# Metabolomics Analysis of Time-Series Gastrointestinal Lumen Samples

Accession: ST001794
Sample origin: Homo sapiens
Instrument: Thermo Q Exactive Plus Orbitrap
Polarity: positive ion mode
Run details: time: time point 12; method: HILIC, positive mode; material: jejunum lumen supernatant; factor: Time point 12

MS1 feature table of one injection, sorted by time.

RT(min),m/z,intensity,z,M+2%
10.94,96.081,3.1e5,-,-
10.95,111.092,1.4e6,-,-
10.97,84.960,2.5e6,-,-
10.97,60.045,8.8e5,-,-
10.98,122.097,6.9e5,-,-
10.98,84.960,2.4e6,-,-
10.98,214.030,6.0e5,-,-
10.98,214.038,2.9e5,-,-
10.99,125.987,2.1e6,-,-
10.99,214.034,7.6e5,-,-
11.01,214.102,1.3e6,-,-
11.01,139.123,9.6e5,-,-
11.02,118.065,2.3e6,-,-
11.04,60.045,7.0e5,-,-
11.05,77.039,2.2e6,-,-
11.05,214.109,3.7e5,-,-
11.05,97.969,2.7e5,-,-
11.07,77.039,1.9e6,-,-
11.07,102.128,1.7e6,-,-
11.07,141.959,1.5e6,-,-
11.07,88.112,7.0e5,-,-
11.11,95.049,8.0e5,-,-
11.11,60.045,7.8e5,-,-
11.11,84.960,2.2e6,-,-
11.13,77.039,1.9e6,-,-
11.14,88.112,6.7e5,-,-
11.15,77.039,1.9e6,-,-
11.15,83.061,3.9e5,-,-
11.16,102.128,1.7e6,-,-
11.16,60.045,7.8e5,-,-
11.19,111.092,1.3e6,-,-
11.21,60.045,7.5e5,-,-
11.21,84.960,1.9e6,-,-
11.22,118.065,1.9e6,-,-
11.23,214.150,6.2e5,-,-
11.24,105.045,2.6e5,-,-
11.25,125.987,1.4e6,-,-
11.25,122.097,6.1e5,-,-
11.25,61.040,5.0e5,-,-
11.25,118.087,2.6e6,-,-
11.25,139.123,9.8e5,-,-
11.25,88.112,7.0e5,-,-
11.25,214.075,6.4e5,-,-
11.27,102.128,1.6e6,-,-
11.27,60.045,7.7e5,-,-
11.30,111.092,1.3e6,-,-
11.30,116.107,6.5e5,-,-
11.31,102.128,1.7e6,-,-
11.31,139.123,9.1e5,-,-
11.31,88.112,7.0e5,-,-
11.33,88.076,2.7e6,-,-
11.33,84.960,1.8e6,-,-
11.33,141.959,1.6e6,-,-
11.33,214.150,5.4e5,-,-
11.34,214.148,8.0e5,-,-
11.34,111.092,1.1e6,-,-
11.34,60.045,8.9e5,-,-
11.34,214.035,6.9e5,-,-
11.34,116.107,5.9e5,-,-
11.39,77.039,2.0e6,1,-
11.39,139.123,8.7e5,-,-
11.39,88.076,2.4e6,-,-
11.41,60.045,9.1e5,-,-
11.42,77.039,1.9e6,-,-
11.43,88.112,6.8e5,-,-
11.43,111.092,1.1e6,-,-
11.44,61.040,5.4e5,-,-
11.45,118.065,2.0e6,-,-
11.45,111.092,1.1e6,-,-
11.45,60.045,8.7e5,-,-
11.46,118.087,2.5e6,-,-
11.47,95.049,8.5e5,-,-
11.48,88.076,2.5e6,-,-
11.48,118.065,1.6e6,-,-
11.49,214.030,4.8e5,-,-
11.49,102.128,1.5e6,-,-
11.50,77.039,2.0e6,-,-
11.52,60.045,7.7e5,-,-
11.53,102.128,1.7e6,-,-
11.53,139.123,8.5e5,-,-
11.53,88.076,2.6e6,-,-
11.56,102.128,1.6e6,-,-
11.56,214.081,1.5e6,-,-
11.56,159.970,5.8e5,-,-
11.57,111.092,1.1e6,-,-
11.59,88.076,2.6e6,-,-
11.59,60.045,7.5e5,-,-
11.60,118.087,2.5e6,-,-
11.60,214.033,7.6e5,-,-
11.60,88.112,7.0e5,-,-
11.60,214.036,4.8e5,-,-
11.61,97.969,3.4e5,-,-
11.61,77.039,2.2e6,-,-
11.61,111.092,1.1e6,-,-
11.61,214.151,4.2e5,-,-
11.63,118.065,1.5e6,-,-
11.64,95.049,8.2e5,-,-
11.64,214.109,3.1e5,-,-
11.65,102.128,1.7e6,-,-
11.66,118.065,1.7e6,-,-
11.66,61.040,5.6e5,-,-
11.66,113.964,4.2e5,-,-
11.68,75.100,9.9e5,-,-
11.68,214.145,6.3e5,-,-
11.69,141.959,1.9e6,-,-
11.69,88.112,7.0e5,-,-
11.71,259.148,1.9e6,-,-
11.71,135.102,6.5e5,1,-
11.72,84.960,1.3e6,-,-
11.72,158.962,5.8e5,-,-
11.73,88.076,2.6e6,-,-
11.73,139.123,9.4e5,-,-
11.73,95.049,8.0e5,-,-
11.74,182.986,1.3e6,-,-
11.76,77.039,2.0e6,1,-
11.76,84.960,1.2e6,-,-
11.77,102.128,1.8e6,-,-
11.79,118.065,1.6e6,-,-
11.79,139.123,9.9e5,-,-
11.79,122.097,6.3e5,-,-
11.80,60.045,8.5e5,-,-
11.81,75.100,1.0e6,-,-
11.81,214.036,4.9e5,-,-
11.83,88.076,2.6e6,-,-
11.83,88.112,6.8e5,1,-
11.84,118.065,2.1e6,-,-
11.84,60.045,9.6e5,-,-
11.86,102.128,1.9e6,-,-
11.86,111.092,1.3e6,-,-
11.86,88.112,7.1e5,-,-
11.86,141.959,1.8e6,-,-
11.86,144.983,6.0e5,-,-
11.87,118.087,2.4e6,-,-
11.87,260.152,2.9e5,-,-
11.88,75.100,1.1e6,-,-
11.88,214.037,2.8e5,-,-
11.89,88.076,2.6e6,-,-
11.90,118.065,2.2e6,-,-
11.90,60.045,9.2e5,-,-
11.93,163.133,1.3e6,-,-
11.93,84.960,8.8e5,-,-
11.93,122.097,7.3e5,-,-
11.93,88.076,2.7e6,-,-
11.94,77.039,2.1e6,1,-
11.94,214.100,1.3e6,-,-
11.94,88.112,6.8e5,-,-
11.95,111.092,1.3e6,-,-
11.95,214.150,6.7e5,-,-
11.95,60.045,9.0e5,-,-
11.98,141.959,1.5e6,-,-
12.00,60.045,1.0e6,1,-
12.00,118.065,2.0e6,-,-
12.01,125.987,6.5e5,-,-
12.03,214.034,6.8e5,-,-
12.03,214.150,6.6e5,-,-
12.03,114.092,5.7e5,-,-
12.04,88.112,7.0e5,1,-
12.06,214.030,6.5e5,-,-
12.07,95.049,7.3e5,-,-
12.08,111.092,1.3e6,-,-
12.09,102.128,1.8e6,-,-
12.09,84.960,7.6e5,-,-
12.10,75.100,1.1e6,-,-
12.13,118.065,1.8e6,-,-
12.13,77.039,1.8e6,1,-
12.14,118.066,1.9e6,-,-
12.16,60.045,7.8e5,-,-
12.16,134.118,2.7e5,-,-
12.17,338.343,6.6e5,1,-
12.17,101.079,5.0e5,-,-
12.17,214.144,4.6e5,-,-
12.19,118.087,1.9e6,-,-
12.19,111.092,1.4e6,-,-
12.19,77.039,1.9e6,-,-
12.20,214.102,1.2e6,-,-
12.21,383.401,6.1e5,-,-
12.23,118.066,1.5e6,-,-
12.23,60.045,8.3e5,-,-
12.26,88.076,2.5e6,-,-
12.26,111.092,1.3e6,-,-
12.27,214.144,3.8e5,-,-
12.28,60.045,8.7e5,-,-
12.30,139.123,1.2e6,-,-
12.30,214.031,6.3e5,-,-
12.30,141.139,5.6e5,-,-
12.31,118.087,2.2e6,-,-
12.31,115.123,6.0e5,-,-
12.31,157.134,2.7e5,-,-
12.32,102.128,2.0e6,-,-
12.33,77.039,1.8e6,-,-
12.33,134.118,2.8e5,-,-
12.34,122.097,8.6e5,-,-
12.36,118.065,2.1e6,-,-
12.37,139.123,1.1e6,-,-
12.39,60.045,8.0e5,-,-
12.39,214.145,5.2e5,-,-
12.41,88.112,6.4e5,-,-
12.41,115.123,5.9e5,-,-
12.43,214.034,6.9e5,-,-
12.43,125.987,4.6e5,-,-
12.43,74.099,3.6e5,-,-
12.44,77.039,1.9e6,1,-
12.45,118.087,1.8e6,-,-
12.45,95.049,6.4e5,-,-
12.47,143.155,2.8e5,-,-
12.48,118.065,2.4e6,-,-
12.49,102.128,1.7e6,-,-
12.49,84.960,4.7e5,-,-
12.50,77.039,1.7e6,-,-
12.50,60.045,8.9e5,-,-
12.50,79.021,3.5e5,-,-
12.50,139.123,1.2e6,-,-
12.50,134.118,3.4e5,-,-
12.53,118.065,2.2e6,-,-
12.53,111.092,1.4e6,-,-
12.54,214.037,2.9e5,-,-
12.55,214.034,6.8e5,-,-
12.56,60.045,9.1e5,-,-
12.56,214.031,6.4e5,-,-
12.56,214.146,6.3e5,-,-
12.57,116.107,7.0e5,-,-
12.57,88.112,6.4e5,-,-
12.58,77.039,2.0e6,-,-
12.58,111.092,1.4e6,-,-
12.58,214.150,5.9e5,-,-
12.58,102.128,1.7e6,1,-
12.60,75.100,1.1e6,-,-
12.61,139.123,1.1e6,-,-
12.63,60.045,8.7e5,-,-
12.63,75.100,1.1e6,-,-
12.64,90.092,2.6e6,-,-
12.65,77.039,1.8e6,-,-
12.65,125.987,3.7e5,-,-
12.65,101.079,5.0e5,-,-
12.67,88.112,6.0e5,-,-
12.68,102.128,1.6e6,-,-
12.68,105.045,2.6e5,-,-
12.69,135.102,6.0e5,1,-
12.70,88.112,6.0e5,-,-
12.71,214.102,1.2e6,1,-
12.71,90.092,2.4e6,-,-
12.73,90.092,2.4e6,-,-
12.73,139.123,1.1e6,-,-
12.73,75.100,1.0e6,-,-
12.75,118.065,2.4e6,-,-
12.76,83.061,5.2e5,-,-
12.77,118.066,2.2e6,-,-
12.77,60.045,1.0e6,-,-
12.79,88.112,6.8e5,-,-
12.82,118.065,2.6e6,-,-
12.82,83.061,5.5e5,-,-
12.82,118.087,1.8e6,-,-
12.82,102.128,1.7e6,-,-
12.82,111.092,1.6e6,-,-
12.82,139.123,1.2e6,-,-
12.83,90.092,2.2e6,-,-
12.83,214.031,6.3e5,-,-
12.83,77.039,1.7e6,-,-
12.84,114.092,6.4e5,1,-
12.84,105.045,2.6e5,-,-
12.87,118.065,2.4e6,-,-
12.88,101.079,4.9e5,-,-
12.88,90.092,1.8e6,-,-
12.89,135.102,5.4e5,-,-
12.90,75.100,1.0e6,-,-
12.91,214.151,2.6e5,-,-
12.92,214.145,4.9e5,-,-
12.93,88.076,2.6e6,-,-
12.93,60.045,8.5e5,-,-
12.93,135.102,5.5e5,-,-
12.93,83.061,5.3e5,-,-
12.94,118.065,2.5e6,-,-
12.94,61.040,2.9e5,-,-
12.94,111.092,1.4e6,-,-
12.94,95.049,5.2e5,-,-
12.95,77.039,2.1e6,-,-
12.95,214.148,6.9e5,-,-
12.95,214.031,5.4e5,-,-
12.96,118.066,1.9e6,-,-
12.96,139.123,1.2e6,-,-
12.96,114.092,6.2e5,-,-
12.96,115.123,5.3e5,-,-
12.97,90.092,1.7e6,-,-
12.98,214.034,7.0e5,-,-
12.98,88.112,5.8e5,-,-
13.00,111.092,1.3e6,-,-
13.00,116.107,5.9e5,-,-
13.02,83.061,5.6e5,-,-
13.03,214.037,2.7e5,-,-
13.04,214.146,6.3e5,-,-
13.04,118.065,2.4e6,-,-
13.05,111.092,1.4e6,-,-
13.05,115.123,5.5e5,-,-
13.06,77.039,1.7e6,-,-
13.06,90.092,1.4e6,-,-
13.06,88.112,6.5e5,-,-
13.06,60.045,9.2e5,-,-
13.07,113.108,2.6e6,-,-
13.07,102.128,1.3e6,-,-
13.09,214.030,4.1e5,-,-
13.10,90.092,1.3e6,-,-
13.10,83.061,6.2e5,-,-
13.10,167.155,5.5e5,-,-
13.10,214.036,3.2e5,-,-
13.11,214.149,6.4e5,1,-
13.12,75.100,1.0e6,-,-
13.12,88.112,5.7e5,-,-
13.12,144.983,5.2e5,-,-
13.12,101.079,4.7e5,-,-
13.13,60.045,9.3e5,-,-
13.13,111.092,1.3e6,-,-
13.13,102.128,1.2e6,-,-
13.14,61.040,3.1e5,-,-
13.15,113.108,2.5e6,-,-
13.17,83.061,6.0e5,-,-
13.18,214.102,9.8e5,-,-
13.18,60.045,8.1e5,-,-
13.18,77.039,2.0e6,1,-
13.19,122.097,1.2e6,-,-
13.19,60.045,8.4e5,-,-
13.20,118.065,2.6e6,-,-
13.21,118.066,2.0e6,-,-
13.21,111.092,1.3e6,-,-
13.21,101.079,4.9e5,-,-
13.23,114.092,5.8e5,-,-
13.23,83.061,6.1e5,-,-
13.25,214.148,6.7e5,-,-
13.26,60.045,7.7e5,-,-
13.26,77.039,1.9e6,-,-
13.26,214.030,3.9e5,-,-
13.28,113.108,2.3e6,-,-
13.28,139.123,1.1e6,-,-
13.29,111.092,1.3e6,-,-
13.29,60.045,1.0e6,-,-
13.29,90.092,7.8e5,-,-
13.30,139.123,1.1e6,-,-
13.31,122.097,1.1e6,-,-
13.31,83.061,6.2e5,-,-
13.32,77.039,1.8e6,-,-
13.32,111.092,1.3e6,-,-
13.32,116.107,4.6e5,-,-
13.33,214.102,9.6e5,-,-
13.33,214.033,6.4e5,-,-
13.34,72.081,2.6e6,-,-
13.34,118.065,2.3e6,-,-
13.34,60.045,7.8e5,-,-
13.34,83.061,6.3e5,-,-
13.35,122.097,1.2e6,-,-
13.35,102.128,1.0e6,-,-
13.36,118.065,2.5e6,-,-
13.36,214.149,5.6e5,-,-
13.37,214.035,6.1e5,-,-
13.37,60.045,8.5e5,-,-
13.38,111.092,1.2e6,-,-
13.38,83.061,6.7e5,-,-
13.39,88.112,5.1e5,-,-
13.39,80.948,3.1e5,-,-
13.39,77.039,1.7e6,1,-
13.42,60.045,9.9e5,-,-
13.42,118.065,2.6e6,-,-
13.42,72.081,2.5e6,-,-
13.42,102.128,1.0e6,-,-
13.43,214.086,2.4e6,-,-
13.43,214.148,6.4e5,-,-
13.43,90.092,5.8e5,-,-
13.44,88.112,4.7e5,-,-
13.44,101.079,4.8e5,-,-
13.46,77.039,1.8e6,1,-
13.46,214.031,6.6e5,1,-
13.46,214.144,4.0e5,-,-
13.46,214.151,3.6e5,-,-
13.46,83.061,6.6e5,-,-
13.47,90.092,6.3e5,-,-
13.47,111.092,1.1e6,-,-
13.47,102.128,9.0e5,-,-
13.48,111.092,1.2e6,-,-
13.48,118.087,1.1e6,-,-
13.48,80.948,3.5e5,-,-
13.49,83.061,6.7e5,-,-
13.49,118.065,2.6e6,-,-
13.49,72.081,2.1e6,-,-
13.50,114.092,5.1e5,-,-
13.51,77.039,2.0e6,-,-
13.51,88.112,4.9e5,-,-
13.52,75.100,7.2e5,-,-
13.52,214.035,6.2e5,-,-
13.53,118.065,2.6e6,-,-
13.54,60.045,9.3e5,-,-
13.54,90.092,4.2e5,-,-
13.57,83.061,6.5e5,-,-
13.58,88.112,4.7e5,-,-
13.58,139.123,8.9e5,-,-
13.59,111.092,1.1e6,-,-
13.59,83.061,6.9e5,1,-
13.59,84.081,3.2e5,-,-
13.61,214.148,6.9e5,1,-
13.61,80.948,3.7e5,-,-
13.62,88.112,4.9e5,-,-
13.62,83.061,7.5e5,-,-
13.62,114.092,5.3e5,1,-
